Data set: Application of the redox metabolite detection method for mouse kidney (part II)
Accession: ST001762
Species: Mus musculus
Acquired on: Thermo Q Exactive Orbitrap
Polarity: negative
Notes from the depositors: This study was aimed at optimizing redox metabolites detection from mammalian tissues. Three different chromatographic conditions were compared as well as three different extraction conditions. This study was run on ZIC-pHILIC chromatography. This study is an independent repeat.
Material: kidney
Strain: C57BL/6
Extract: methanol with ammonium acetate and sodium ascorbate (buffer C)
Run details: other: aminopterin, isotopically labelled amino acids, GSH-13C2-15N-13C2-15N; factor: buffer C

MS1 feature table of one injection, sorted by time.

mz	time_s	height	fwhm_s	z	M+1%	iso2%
497.226	595	1.1e5	10	-	-	-
272.054	595	9.6e4	12	-	-	-
312.937	595	8.8e4	4	-	-	-
312.085	595	8.6e4	7	-	-	-
526.086	596	9.2e4	10	-	-	-
326.111	596	1.5e5	9	-	-	-
135.051	596	9.8e4	6	-	-	-
406.044	596	9.7e4	6	-	-	-
392.097	596	9.5e4	12	-	-	-
306.048	596	8.1e4	12	-	-	-
116.035	596	7.7e4	6	-	-	-
290.099	597	7.4e5	12	1	12	-
116.928	598	5.9e5	17	-	-	-
192.988	598	5.2e5	12	-	-	-
191.010	598	3.3e5	17	-	-	-
257.126	598	3.0e5	13	1	22	-
131.083	598	2.7e5	16	-	-	-
347.060	598	2.4e5	15	-	-	-
546.099	598	1.9e5	8	1	7	-
365.003	598	1.7e5	8	-	-	-
412.079	598	1.2e5	4	-	-	-
126.020	598	8.7e4	9	-	-	-
317.028	598	8.7e4	10	-	-	-
305.048	598	8.5e4	10	-	-	-
402.987	598	8.4e4	7	-	-	-
117.929	598	8.4e4	15	-	-	-
341.026	598	8.4e4	11	-	-	-
584.124	598	7.1e4	14	-	-	-
401.028	599	3.9e5	8	1	15	21
239.060	599	7.8e4	7	-	-	-
466.003	599	4.1e5	13	1	25	12
598.037	599	2.5e5	8	1	31	-
385.016	599	2.2e5	11	-	-	-
216.135	599	2.0e5	14	-	-	-
371.020	599	1.6e5	11	-	-	-
331.126	599	1.2e5	12	-	-	-
260.023	599	1.2e5	5	-	-	-
609.089	599	1.1e5	9	-	-	-
445.052	599	1.0e5	9	-	-	-
404.990	599	8.6e4	10	-	-	-
226.964	599	7.8e4	9	-	-	-
270.932	601	6.6e5	7	-	-	-
290.945	601	5.4e5	18	1	16	-
228.945	601	5.0e5	16	-	-	-
495.042	601	4.1e5	10	1	8	-
448.005	601	2.8e5	12	-	-	-
495.101	601	2.0e5	5	-	-	-
439.050	601	1.9e5	13	1	7	-
117.015	601	1.8e5	14	-	-	-
447.959	601	1.7e5	6	-	-	-
334.126	601	1.5e5	11	1	35	-
447.991	601	1.5e5	15	1	36	-
465.970	601	1.4e5	9	-	-	-
620.021	601	1.2e5	11	-	-	-
308.956	601	1.2e5	16	-	-	-
123.902	601	1.2e5	39	-	-	-
557.081	601	9.3e4	6	-	-	-
389.031	601	9.3e4	6	-	-	-
219.034	601	8.7e4	10	-	-	-
323.015	601	8.7e4	10	-	-	-
468.052	601	8.4e4	8	-	-	-
271.932	601	8.0e4	6	-	-	-
273.942	601	7.9e4	10	-	-	-
224.083	601	7.6e4	6	-	-	-
421.039	602	3.7e5	12	-	-	-
290.968	602	3.0e5	14	-	-	-
211.001	603	5.0e5	16	-	-	-
129.024	603	2.2e5	22	-	-	-
112.988	603	1.8e5	14	-	-	-
118.999	603	9.4e4	41	-	-	-
211.034	605	3.4e5	24	-	-	-
162.041	605	2.9e5	19	-	-	-
176.056	605	2.5e5	17	-	-	-
365.054	605	2.4e5	12	-	-	-
148.531	605	2.4e5	13	-	-	-
461.024	605	1.8e5	15	-	-	-
640.034	605	1.3e5	12	-	-	-
599.021	605	1.3e5	13	-	-	-
246.977	605	1.2e5	23	-	-	-
236.078	605	1.1e5	13	-	-	-
422.042	605	7.7e4	12	-	-	-
628.059	607	1.6e5	14	-	-	-
490.096	607	8.5e4	11	-	-	-
185.057	608	6.1e5	13	-	-	-
247.049	608	4.3e5	12	1	3	-
191.012	608	4.1e5	15	-	-	-
353.076	608	3.8e5	14	1	7	-
280.023	608	3.7e5	12	-	-	-
337.056	608	3.2e5	10	-	-	-
268.086	608	2.6e5	11	-	-	-
96.977	608	2.5e5	47	-	-	-
166.044	608	2.0e5	31	-	-	-
144.030	608	1.8e5	18	-	-	-
105.936	608	1.7e5	63	-	-	-
341.109	608	1.6e5	17	-	-	-
313.045	608	1.5e5	11	-	-	-
102.028	608	1.5e5	38	-	-	-
241.145	608	1.1e5	6	-	-	-
647.066	608	1.1e5	10	-	-	-
493.027	608	9.6e4	11	-	-	-
